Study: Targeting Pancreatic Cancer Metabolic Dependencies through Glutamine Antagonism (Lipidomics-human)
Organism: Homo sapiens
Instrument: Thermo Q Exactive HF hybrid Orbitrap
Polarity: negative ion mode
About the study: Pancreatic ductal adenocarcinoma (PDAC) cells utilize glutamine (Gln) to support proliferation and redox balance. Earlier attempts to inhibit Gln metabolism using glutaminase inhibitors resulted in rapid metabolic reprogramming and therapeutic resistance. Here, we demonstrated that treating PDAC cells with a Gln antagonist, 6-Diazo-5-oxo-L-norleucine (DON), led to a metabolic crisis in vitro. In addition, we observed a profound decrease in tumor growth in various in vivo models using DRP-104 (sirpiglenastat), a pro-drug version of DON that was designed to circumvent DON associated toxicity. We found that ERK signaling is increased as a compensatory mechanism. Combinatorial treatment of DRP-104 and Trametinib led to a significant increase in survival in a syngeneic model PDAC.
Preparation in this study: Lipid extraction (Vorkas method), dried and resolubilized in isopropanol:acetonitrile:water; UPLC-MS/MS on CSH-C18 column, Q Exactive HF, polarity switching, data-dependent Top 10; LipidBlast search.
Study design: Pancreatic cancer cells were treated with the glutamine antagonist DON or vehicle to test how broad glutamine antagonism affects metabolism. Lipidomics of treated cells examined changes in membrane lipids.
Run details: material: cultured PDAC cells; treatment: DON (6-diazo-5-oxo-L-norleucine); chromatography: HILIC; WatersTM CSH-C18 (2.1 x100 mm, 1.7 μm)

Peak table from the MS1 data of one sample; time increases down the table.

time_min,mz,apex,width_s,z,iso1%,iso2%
26.56,154.9461,3.1e4,40,-,-,-
26.58,90.9549,6.4e4,14,-,-,-
26.58,162.9592,5.7e4,18,-,-,-
26.58,154.9585,3.2e4,39,-,-,-
26.63,121.4612,2.1e4,14,-,-,-
26.65,121.5043,2.0e4,14,-,-,-
26.67,162.9591,5.6e4,6,-,-,-
26.70,121.4596,2.0e4,14,-,-,-
26.74,91.0368,2.6e4,15,-,-,-
26.77,90.9549,6.6e4,24,-,-,-
26.77,228.9312,3.3e4,122,-,-,-
26.77,157.1225,2.2e4,88,-,-,-
26.77,121.4576,2.0e4,6,-,-,-
26.79,168.9604,3.2e4,17,-,-,-
26.79,94.9749,2.3e4,78,-,-,-
26.81,162.9592,7.3e4,71,-,-,-
26.88,121.4596,2.0e4,7,-,-,-
26.93,114.9366,1.1e5,17,-,-,-
26.93,90.9860,7.0e4,24,-,-,-
26.93,91.0364,2.6e4,11,-,-,-
26.95,255.9001,3.4e4,137,-,-,-
26.95,125.8988,2.6e4,67,-,-,-
26.97,94.9965,4.0e4,12,-,-,-
27.02,121.4610,2.0e4,12,-,-,-
27.02,121.5057,1.9e4,10,-,-,-
27.04,114.9366,1.0e5,10,-,-,-
27.04,93.0176,2.6e4,11,-,-,-
27.16,90.9550,4.8e4,10,-,-,-
27.18,154.9465,3.3e4,43,-,-,-
27.20,114.9366,1.0e5,13,-,-,-
27.20,235.9039,4.9e4,128,-,-,-
27.23,93.0176,2.4e4,22,-,-,-
27.27,77.7364,1.9e4,13,-,-,-
27.30,90.9545,7.1e4,25,-,-,-
27.30,94.9627,6.0e4,11,-,-,-
27.30,150.9368,2.2e4,51,-,-,-
27.35,91.0051,2.7e4,43,-,-,-
27.35,121.4598,2.1e4,13,-,-,-
27.39,90.9856,6.9e4,36,-,-,-
27.39,288.8860,2.6e4,131,-,-,-
27.39,121.5011,2.2e4,6,-,-,-
27.42,114.9352,2.3e4,29,-,-,-
27.48,154.9588,4.7e4,76,-,-,-
27.51,90.9863,5.2e4,31,-,-,-
27.53,94.9631,7.1e4,20,-,-,-
27.53,154.9469,2.2e4,6,-,-,-
27.55,137.9525,2.1e4,107,-,-,-
27.60,157.1222,2.1e4,106,-,-,-
27.62,146.9648,3.2e4,52,-,-,-
27.67,172.9696,4.9e4,104,-,-,-
27.69,121.4558,2.0e4,11,-,-,-
27.69,121.5011,2.0e4,11,-,-,-
27.74,90.9859,7.1e4,26,-,-,-
27.74,93.0176,2.2e4,6,-,-,-
27.74,121.4567,2.0e4,18,-,-,-
27.79,130.0860,2.3e4,94,-,-,-
27.85,90.9547,7.1e4,32,-,-,-
27.85,93.0176,2.6e4,11,-,-,-
27.88,114.9366,1.2e5,21,-,-,-
27.88,94.9750,2.6e4,69,-,-,-
27.88,121.5011,2.0e4,19,-,-,-
27.97,188.9052,2.1e4,115,-,-,-
27.99,154.9587,4.4e4,47,-,-,-
28.02,121.4997,2.0e4,6,-,-,-
28.09,93.0175,2.8e4,8,-,-,-
28.09,121.4562,2.0e4,12,-,-,-
28.22,121.4560,2.1e4,10,-,-,-
28.29,93.0176,3.0e4,12,-,-,-
28.32,114.9362,1.1e5,8,-,-,-
28.32,121.5009,2.1e4,12,-,-,-
28.36,162.9592,4.9e4,17,-,-,-
28.36,121.4570,2.1e4,12,-,-,-
28.39,125.8988,2.0e4,17,-,-,-
28.41,168.9604,5.1e4,94,-,-,-
28.45,90.9544,7.3e4,10,-,-,-
28.48,90.9857,7.2e4,7,-,-,-
28.48,91.0363,2.9e4,11,-,-,-
28.48,154.9467,2.6e4,75,-,-,-
28.48,95.0082,2.6e4,36,-,-,-
28.52,125.8990,2.1e4,14,-,-,-
28.55,94.9966,4.2e4,11,-,-,-
28.55,91.0056,2.4e4,18,-,-,-
28.59,93.0176,3.1e4,54,-,-,-
28.59,157.1228,2.1e4,9,-,-,-
28.59,121.5004,2.0e4,13,-,-,-
28.62,90.9860,7.1e4,11,-,-,-
28.62,91.0366,3.0e4,17,-,-,-
28.62,130.0863,2.7e4,18,-,-,-
28.62,95.0084,2.7e4,17,-,-,-
28.62,125.8984,2.5e4,13,-,-,-
28.64,121.4577,2.0e4,15,-,-,-
28.69,121.4558,2.2e4,15,-,-,-
28.71,172.9696,4.9e4,27,-,-,-
28.73,74.9927,1.9e4,47,-,-,-
28.80,90.9857,7.4e4,19,-,-,-
28.90,121.4555,2.0e4,6,-,-,-
28.90,121.4993,1.9e4,11,-,-,-
28.92,162.9591,3.7e4,43,-,-,-
28.94,121.5007,2.1e4,17,-,-,-
28.97,90.9548,7.0e4,8,-,-,-
29.01,90.9548,7.6e4,8,-,-,-
29.13,90.9858,7.6e4,15,-,-,-
29.13,91.0368,3.0e4,6,-,-,-
29.20,90.9545,7.4e4,19,-,-,-
29.20,162.9593,4.3e4,29,-,-,-
29.20,91.0050,3.0e4,13,-,-,-
29.20,121.4573,1.9e4,15,-,-,-
29.24,121.5011,2.1e4,18,-,-,-
29.31,90.9859,7.7e4,10,-,-,-
29.31,168.9603,4.9e4,57,-,-,-
29.34,107.9329,3.1e4,28,-,-,-
29.38,91.0054,3.0e4,14,-,-,-
29.38,121.5022,2.2e4,26,-,-,-
29.38,121.4582,1.9e4,10,-,-,-
29.40,188.9053,2.3e4,51,-,-,-
29.47,121.5020,2.1e4,7,-,-,-
29.50,90.9549,7.1e4,21,-,-,-
29.52,90.9862,6.4e4,7,-,-,-
29.57,91.0362,3.2e4,21,-,-,-
29.59,121.4588,2.1e4,19,-,-,-
29.66,94.9963,4.8e4,39,-,-,-
29.73,121.5043,2.1e4,7,-,-,-
29.75,121.4596,2.1e4,14,-,-,-
29.80,95.0082,2.9e4,19,-,-,-
29.80,121.5029,2.1e4,6,-,-,-
29.80,121.4574,1.9e4,10,-,-,-
29.96,121.5027,2.3e4,8,-,-,-
